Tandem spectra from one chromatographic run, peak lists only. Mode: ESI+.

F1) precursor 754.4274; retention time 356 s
103.076=100; 155.070=66; 195.050=34; 147.101=28; 217.107=21; 173.081=20; 225.043=16; 111.044=12; 89.060=12; 221.065=9; 169.035=9; 433.206=7; 149.071=7; 219.076=7.

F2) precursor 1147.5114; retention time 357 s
1147.513=100; 155.070=80; 173.081=24; 217.107=20; 219.076=19; 156.076=18; 111.044=15; 433.215=8; 218.114=7; 83.050=7; 129.056=4; 220.083=4; 325.144=4; 174.086=3.

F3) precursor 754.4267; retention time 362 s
103.076=100; 155.070=61; 147.101=30; 397.212=24; 89.060=20; 173.081=20; 217.107=19; 111.044=14; 219.076=13; 133.086=11; 147.047=10; 149.071=9; 385.243=8; 398.215=7.

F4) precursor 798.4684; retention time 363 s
103.076=100; 397.212=81; 89.060=43; 155.070=35; 147.101=34; 133.086=33; 398.215=23; 219.076=20; 429.268=17; 173.081=14; 217.107=13; 111.044=10; 177.112=10; 123.081=8.

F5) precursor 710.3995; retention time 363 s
103.076=100; 147.101=28; 155.070=15; 147.047=12; 89.060=11; 397.212=9; 237.079=9; 133.086=7; 225.043=6; 173.081=5; 104.079=5; 191.073=5; 95.016=5; 255.089=5.

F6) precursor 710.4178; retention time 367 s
103.076=100; 397.212=69; 155.070=67; 89.060=40; 341.217=37; 147.101=36; 133.086=31; 217.107=22; 173.081=21; 219.076=21; 398.216=20; 111.044=16; 177.112=10; 342.220=7.

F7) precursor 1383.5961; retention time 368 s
1383.594=100; 155.070=22; 156.075=7; 219.078=6; 111.045=5; 217.109=3; 91.923=3; 129.055=2; 218.112=2; 173.081=2; 83.050=2; 1074.246=2; 1279.498=2; 220.082=2.

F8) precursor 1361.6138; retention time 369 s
155.070=100; 219.076=32; 217.107=28; 173.081=24; 111.044=17; 433.206=10; 156.073=7; 83.050=7; 261.133=7; 325.139=6; 129.055=5; 389.181=5; 649.305=5; 127.075=4.

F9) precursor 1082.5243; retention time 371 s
155.070=100; 173.081=29; 217.107=26; 111.044=18; 156.073=11; 129.055=7; 433.207=7; 83.050=7; 389.180=6; 218.110=4; 127.075=4.

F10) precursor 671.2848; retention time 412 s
671.287=100; 103.076=32; 155.070=12; 89.060=8; 147.101=6; 285.014=4; 95.016=4; 133.088=4; 147.047=3; 111.046=3; 217.107=3; 173.081=3; 91.059=2; 104.080=2.

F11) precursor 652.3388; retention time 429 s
103.076=100; 147.101=23; 311.098=10; 89.060=9; 147.047=7; 225.043=7; 104.080=6; 95.016=6; 133.086=6; 91.058=5; 155.070=4; 299.062=4; 191.073=4.

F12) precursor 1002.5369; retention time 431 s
297.046=100; 103.076=100; 285.009=29; 283.030=27; 298.046=27; 147.101=24; 155.070=12; 89.060=9; 286.010=8; 301.041=8; 299.043=7; 268.978=7; 303.019=7; 147.047=7.

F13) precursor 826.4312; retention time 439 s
297.046=100; 103.076=93; 298.046=27; 283.030=21; 285.009=19; 147.102=18; 89.060=14; 155.070=11; 299.043=10; 133.086=7; 281.247=7; 147.047=6; 104.079=6; 284.031=5.

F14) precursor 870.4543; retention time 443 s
297.046=100; 103.076=97; 155.070=46; 298.046=27; 283.030=22; 147.101=19; 285.009=19; 173.081=12; 217.107=12; 89.060=10; 111.044=9; 299.043=8; 301.040=7; 147.047=6.

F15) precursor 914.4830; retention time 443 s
103.076=100; 297.046=74; 298.046=20; 147.101=19; 285.010=14; 283.030=13; 155.072=13; 89.060=13; 133.086=8; 147.047=7; 301.041=5; 95.016=5; 104.080=5; 299.049=5.

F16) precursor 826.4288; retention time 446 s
297.046=100; 103.076=98; 298.046=28; 147.101=20; 283.030=19; 285.009=14; 89.060=9; 155.070=9; 299.043=8; 133.086=7; 147.047=7; 301.040=6; 284.030=5; 341.072=5.

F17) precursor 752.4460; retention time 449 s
103.076=100; 239.095=31; 147.101=28; 89.060=12; 147.047=10; 752.446=7; 240.095=7; 133.086=7; 221.084=6; 104.079=5; 207.086=5; 115.075=5; 87.044=5; 91.058=4.

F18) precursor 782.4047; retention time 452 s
103.076=100; 297.046=65; 147.101=21; 298.046=18; 89.060=13; 283.030=11; 285.009=9; 147.047=7; 133.086=7; 155.070=7; 95.016=7; 299.041=5; 104.079=5; 87.044=4.

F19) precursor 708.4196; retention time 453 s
103.076=100; 239.095=28; 147.101=26; 147.047=12; 89.060=9; 708.419=8; 240.095=6; 133.086=6; 207.086=6; 104.079=5; 191.073=5; 221.084=5; 251.112=5; 115.075=4.

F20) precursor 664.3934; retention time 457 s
103.076=100; 239.095=29; 147.101=23; 147.047=13; 89.060=8; 664.393=7; 240.095=6; 207.086=6; 251.112=6; 104.079=5; 191.073=5; 221.084=5; 181.071=4; 115.076=4.

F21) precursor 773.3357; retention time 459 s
773.341=100; 103.076=27; 147.101=6; 89.060=5; 303.057=5; 155.070=5; 302.065=4; 301.059=4; 147.049=2; 133.086=2; 104.080=2; 91.058=2; 95.016=2; 217.106=2.

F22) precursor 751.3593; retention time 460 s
299.061=100; 103.076=69; 300.062=28; 89.060=19; 239.095=18; 147.101=17; 133.086=11; 301.059=9; 283.029=6; 281.050=5; 147.047=5; 87.045=4.

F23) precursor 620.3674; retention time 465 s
103.076=100; 147.101=27; 239.095=23; 147.047=11; 207.086=9; 251.112=9; 620.367=8; 89.060=7; 104.079=6; 240.095=6; 181.071=5; 191.073=5; 221.084=4.

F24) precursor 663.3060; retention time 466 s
299.061=100; 103.076=60; 300.062=30; 239.095=23; 89.060=13; 147.101=13; 301.059=11; 133.086=7; 283.029=7; 281.050=6; 147.047=5.

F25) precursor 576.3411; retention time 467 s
103.076=100; 147.101=24; 239.095=14; 207.087=11; 104.079=10; 251.113=8; 240.095=8; 181.071=7; 89.060=5; 241.092=4; 208.088=4.

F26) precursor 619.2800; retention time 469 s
299.061=100; 103.076=62; 300.062=31; 239.095=25; 147.101=15; 89.060=12; 301.059=11; 133.086=7; 283.029=6; 281.050=6; 147.047=6; 91.058=5; 221.084=5.

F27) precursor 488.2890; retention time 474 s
103.076=100; 147.101=23; 251.113=14; 239.095=12; 181.071=10; 207.086=9; 104.079=6.

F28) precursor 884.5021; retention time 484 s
103.076=100; 147.101=27; 307.263=8; 207.087=7; 251.113=6; 225.043=6; 181.071=5; 104.079=5; 89.060=4.

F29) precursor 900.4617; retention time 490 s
103.076=100; 371.064=31; 147.101=20; 89.060=13; 372.065=10; 91.058=10; 133.088=8; 457.342=8; 309.278=7; 107.053=6; 359.028=6; 95.016=5; 104.080=5; 285.009=5.

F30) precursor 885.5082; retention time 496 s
885.508=100; 103.076=53; 147.101=12; 89.060=8; 473.198=7; 147.047=5; 95.016=4; 133.086=4; 225.043=3; 104.079=3; 91.058=2.

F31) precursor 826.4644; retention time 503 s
103.076=100; 225.043=33; 147.101=27; 89.060=11; 147.047=10; 91.058=6; 226.043=6; 133.086=6; 237.079=6; 227.022=6; 826.464=5; 104.079=5; 87.044=5; 115.075=4.

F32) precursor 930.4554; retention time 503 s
355.069=100; 103.076=72; 91.058=51; 285.009=49; 356.070=34; 147.101=20; 373.080=16; 89.060=16; 286.009=12; 357.067=11; 303.020=11; 268.978=10; 133.086=10; 374.080=6.

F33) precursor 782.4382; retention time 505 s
103.076=100; 225.043=29; 147.101=24; 147.047=10; 89.060=10; 237.079=6; 133.086=6; 782.438=5; 91.058=5; 226.043=5; 104.079=5; 191.073=4; 227.022=4.

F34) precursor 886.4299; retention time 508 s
355.069=100; 103.076=77; 285.009=49; 91.058=44; 356.070=34; 309.278=24; 147.101=22; 373.080=18; 89.060=14; 357.068=11; 286.010=11; 303.020=9; 133.086=9; 268.978=8.

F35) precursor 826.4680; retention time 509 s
103.076=100; 225.043=28; 147.101=27; 89.060=12; 91.058=10; 147.047=9; 133.086=7; 309.278=7; 226.043=5; 104.079=5; 95.016=5; 826.464=5; 117.091=4; 87.045=4.

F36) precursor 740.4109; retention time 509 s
103.076=100; 147.102=22; 225.043=14; 89.060=10; 104.080=9; 147.047=9; 227.044=8; 226.047=8; 91.058=6; 133.086=5; 740.410=4.

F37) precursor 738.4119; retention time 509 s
103.076=100; 225.043=28; 147.101=25; 147.047=11; 237.079=9; 89.060=7; 738.411=6; 104.079=5; 191.073=5; 226.043=5; 91.058=5; 133.086=4; 115.075=4; 227.022=4.

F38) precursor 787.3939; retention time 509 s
787.393=100; 103.076=33; 147.101=7; 89.060=4; 104.079=3; 147.047=3; 133.086=2; 95.016=2; 91.058=2; 225.042=1; 87.044=1.

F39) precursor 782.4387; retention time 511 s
103.076=100; 225.043=30; 147.101=25; 147.047=10; 89.060=9; 91.058=8; 237.079=6; 226.043=6; 782.437=6; 133.086=6; 104.079=5; 227.022=5; 191.073=4.

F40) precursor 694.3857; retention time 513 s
103.076=100; 147.101=27; 225.043=25; 237.079=11; 147.047=9; 89.060=6; 694.385=5; 226.043=5; 91.058=5; 207.087=5; 104.079=5; 255.089=5; 191.073=4.

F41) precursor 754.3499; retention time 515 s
355.069=100; 285.009=48; 91.058=46; 103.076=44; 356.070=37; 373.080=16; 147.101=14; 286.009=12; 357.068=11; 89.060=9; 303.020=9; 309.278=9; 268.978=9; 374.080=6.

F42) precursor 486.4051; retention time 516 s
486.405=100; 75.100=27; 103.076=17; 100.076=17; 307.262=8; 147.047=8; 89.061=5; 225.046=5; 95.017=4; 147.103=3; 149.073=3; 413.323=3; 133.087=2; 81.071=1.

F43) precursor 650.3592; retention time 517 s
103.076=100; 147.101=24; 225.043=20; 237.079=13; 207.086=7; 281.105=5; 104.079=5; 255.089=5; 91.058=4; 181.071=4.

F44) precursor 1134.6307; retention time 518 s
103.076=100; 147.101=28; 299.061=12; 237.079=6; 147.049=5; 207.087=5; 181.074=5; 89.061=4.

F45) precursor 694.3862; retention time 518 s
103.076=100; 147.101=30; 225.043=23; 147.047=11; 237.079=10; 91.058=6; 694.386=5; 89.060=5; 104.079=5; 255.089=5; 226.043=5; 251.113=4; 191.073=4; 207.087=4.

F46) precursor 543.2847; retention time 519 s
103.076=100; 237.083=36; 147.101=13; 225.042=10; 238.084=9; 249.079=9; 309.278=8; 89.061=8; 91.058=7; 223.063=5; 95.017=5; 147.047=5; 104.080=5; 281.111=4.

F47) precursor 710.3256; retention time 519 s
355.069=100; 309.278=83; 103.076=59; 91.058=48; 285.009=46; 356.070=38; 310.282=18; 373.080=18; 147.101=17; 357.067=13; 286.009=11; 89.060=10; 268.978=9; 303.020=9.

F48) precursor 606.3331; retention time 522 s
103.076=100; 147.101=31; 237.079=17; 225.043=17; 207.086=10; 255.089=7; 181.071=6; 281.105=6; 91.058=5; 104.079=5.

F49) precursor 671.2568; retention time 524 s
671.256=100; 103.076=23; 147.101=4; 89.060=4; 147.047=3; 91.058=3; 95.017=3; 133.088=2; 389.214=2; 225.043=2; 359.072=1; 299.067=1; 285.014=1; 104.080=1.

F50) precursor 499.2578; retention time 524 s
103.076=100; 237.079=41; 147.101=16; 225.043=11; 238.080=10; 299.061=9; 223.063=7; 249.079=6; 89.061=6; 104.080=5; 255.090=5; 309.284=4.

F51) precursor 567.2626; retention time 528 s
567.262=100; 103.076=12; 89.060=3; 91.058=3; 147.102=2; 123.081=2; 133.088=2; 359.028=2; 95.017=2; 147.049=2; 225.046=1; 309.284=1; 219.080=1; 104.080=1.

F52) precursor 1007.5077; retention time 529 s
1007.506=100; 103.076=87; 147.101=21; 89.061=9; 147.047=7; 133.088=6; 95.016=5; 104.080=5; 225.047=4; 87.045=4.

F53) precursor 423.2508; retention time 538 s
189.006=100; 359.209=100; 377.219=78; 174.992=77; 177.008=53; 173.011=53; 203.024=35; 116.972=32; 361.204=31; 158.995=31; 341.198=29; 395.230=27; 191.004=26; 103.076=24.

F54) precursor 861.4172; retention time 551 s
861.413=100; 103.076=41; 147.101=9; 89.060=4; 147.047=4; 133.086=3; 95.016=3; 104.079=3; 91.058=2; 225.043=2; 87.045=2; 167.055=2.

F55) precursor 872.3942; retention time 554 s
359.028=100; 103.076=81; 429.088=50; 91.058=40; 360.028=30; 430.089=22; 167.055=21; 147.101=18; 89.060=12; 361.026=11; 342.996=8; 133.086=8; 431.086=7; 225.043=7.

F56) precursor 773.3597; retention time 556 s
773.360=100; 103.076=32; 147.101=7; 89.060=4; 147.047=3; 95.016=3; 104.079=2; 133.086=2; 91.058=2; 491.282=2; 225.043=2; 167.055=1; 87.045=1.

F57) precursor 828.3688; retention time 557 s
359.028=100; 103.076=84; 429.088=52; 91.058=41; 360.028=33; 430.088=22; 167.055=21; 147.101=20; 89.060=13; 361.026=12; 431.086=9; 342.996=9; 133.086=7; 225.043=7.

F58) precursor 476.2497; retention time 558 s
433.206=100; 155.070=95; 200.237=28; 434.210=21; 217.107=20; 173.083=18; 389.184=6; 156.075=5; 111.045=5.

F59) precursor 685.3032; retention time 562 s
685.307=100; 103.076=25; 147.101=5; 89.060=4; 309.278=3; 95.016=3; 133.086=2; 147.047=2; 91.058=2; 225.042=2; 307.263=1; 299.062=1; 104.079=1; 87.044=1.

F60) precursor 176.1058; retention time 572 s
135.079=100; 176.106=64; 134.071=60; 82.053=37; 95.061=28; 136.086=21; 135.067=19; 94.053=17; 161.082=12; 136.074=12; 93.045=11; 108.068=10; 137.082=10; 122.071=10.

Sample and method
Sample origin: Homo sapiens
MS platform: Q Exactive
Study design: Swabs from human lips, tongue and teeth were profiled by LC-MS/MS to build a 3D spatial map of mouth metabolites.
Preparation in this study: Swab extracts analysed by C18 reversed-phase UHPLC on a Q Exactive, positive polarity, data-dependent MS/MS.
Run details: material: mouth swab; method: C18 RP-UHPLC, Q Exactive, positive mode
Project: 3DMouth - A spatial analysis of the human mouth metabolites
